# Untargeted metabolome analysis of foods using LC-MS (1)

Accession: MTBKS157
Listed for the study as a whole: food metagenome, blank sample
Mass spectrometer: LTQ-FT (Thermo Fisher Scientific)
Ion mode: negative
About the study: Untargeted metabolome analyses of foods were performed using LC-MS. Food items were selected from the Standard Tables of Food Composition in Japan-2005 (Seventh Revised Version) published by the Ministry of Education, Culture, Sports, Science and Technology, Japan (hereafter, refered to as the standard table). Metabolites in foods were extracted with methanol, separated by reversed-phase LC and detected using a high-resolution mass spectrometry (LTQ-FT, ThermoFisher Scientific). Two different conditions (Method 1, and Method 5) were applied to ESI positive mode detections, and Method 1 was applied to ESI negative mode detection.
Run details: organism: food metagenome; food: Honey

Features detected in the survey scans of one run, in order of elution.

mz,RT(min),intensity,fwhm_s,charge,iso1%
352.851,5.09,7.2e3,11,-,-
369.101,5.27,4.5e4,237,1,11
630.300,8.55,3.1e4,20,1,21
676.304,8.55,1.7e4,20,1,27
792.348,8.55,6.1e3,24,1,38
693.294,8.55,6.0e3,20,1,23
468.251,8.61,4.3e4,20,1,16
514.256,8.61,3.3e4,20,1,17
531.246,8.61,2.0e4,17,1,17
404.910,9.24,1.9e4,8,-,-
272.957,9.28,4.9e4,7,-,-
690.521,9.31,1.1e4,12,-,-
613.799,9.31,1.1e4,16,-,-
789.160,9.31,7.8e3,14,-,-
690.509,9.38,2.1e4,23,-,-
789.148,9.38,1.5e4,23,-,-
548.836,9.38,6.3e3,15,-,-
394.585,9.42,7.6e3,8,-,-
777.301,9.42,6.3e3,21,-,-
589.857,9.42,6.0e3,21,-,-
488.897,9.45,1.2e4,23,1,37
704.836,9.45,8.8e3,15,1,49
655.835,9.45,8.5e3,13,-,-
158.978,9.45,7.6e3,23,-,-
711.823,9.45,7.0e3,15,-,-
1005.755,9.45,6.6e3,17,-,-
1348.902,9.45,6.5e3,25,-,-
892.278,9.45,6.4e3,19,-,-
663.323,9.45,6.1e3,19,-,-
273.958,9.49,3.6e4,19,1,12
760.824,9.49,3.5e4,21,1,67
419.891,9.49,2.8e4,25,1,33
504.875,9.49,2.7e4,21,1,28
552.839,9.49,2.0e4,21,-,-
613.808,9.49,2.0e4,13,-,-
536.862,9.49,1.7e4,21,1,22
764.784,9.49,1.5e4,19,1,35
789.176,9.49,1.5e4,11,-,-
850.766,9.49,1.1e4,13,-,-
174.955,9.49,1.1e4,32,-,-
834.790,9.49,1.1e4,17,1,57
839.155,9.49,1.0e4,23,-,-
394.598,9.49,9.8e3,19,-,-
920.689,9.49,8.7e3,14,-,-
622.846,9.49,8.4e3,19,-,-
670.812,9.49,8.2e3,17,1,53
1006.753,9.49,8.1e3,21,1,53
671.958,9.49,7.9e3,27,-,-
613.824,9.49,7.7e3,13,-,-
479.847,9.49,7.7e3,23,-,-
744.846,9.49,7.4e3,17,-,-
812.747,9.49,6.9e3,19,-,-
898.766,9.49,6.8e3,17,2,122
472.920,9.49,6.5e3,23,-,-
1078.718,9.49,6.0e3,17,2,79
885.771,9.49,6.0e3,15,-,-
965.244,9.49,6.0e3,15,2,131
500.915,9.53,3.3e4,19,1,49
922.732,9.53,3.2e4,19,1,46
602.875,9.53,2.8e4,23,1,60
630.869,9.53,2.6e4,23,1,60
843.090,9.53,2.4e4,23,-,-
690.558,9.53,2.3e4,17,-,-
614.737,9.53,2.1e4,23,-,-
1036.707,9.53,1.9e4,19,1,67
612.642,9.53,1.9e4,23,-,-
938.709,9.53,1.8e4,19,1,26
1120.598,9.53,1.8e4,17,-,-
1020.731,9.53,1.7e4,17,1,98
732.830,9.53,1.6e4,19,1,62
1124.101,9.53,1.6e4,19,-,-
516.970,9.53,1.4e4,23,-,-
967.413,9.53,1.4e4,25,-,-
561.192,9.53,1.3e4,23,-,-
1052.685,9.53,1.3e4,15,1,58
1127.625,9.53,1.3e4,17,-,-
666.817,9.53,1.3e4,15,-,-
560.317,9.53,1.3e4,23,-,-
1122.347,9.53,1.3e4,17,-,-
673.216,9.53,1.3e4,25,-,-
720.812,9.53,1.2e4,13,1,42
862.784,9.53,1.2e4,19,1,70
174.956,9.53,1.2e4,10,-,-
610.562,9.53,1.2e4,23,-,-
520.852,9.53,1.2e4,13,-,-
433.866,9.53,1.2e4,17,-,-
675.746,9.53,1.2e4,23,-,-
878.761,9.53,1.2e4,21,1,62
796.771,9.53,1.1e4,15,1,34
1022.231,9.53,1.1e4,13,2,162
847.062,9.53,1.0e4,25,-,-
719.812,9.53,1.0e4,17,2,74
481.131,9.53,1.0e4,25,-,-
846.065,9.53,1.0e4,23,-,-
1125.860,9.53,9.7e3,17,-,-
654.835,9.53,9.5e3,15,2,67
992.738,9.53,8.6e3,13,1,84
605.835,9.53,8.6e3,17,2,48
520.887,9.53,8.5e3,21,-,-
1068.663,9.53,8.4e3,15,-,-
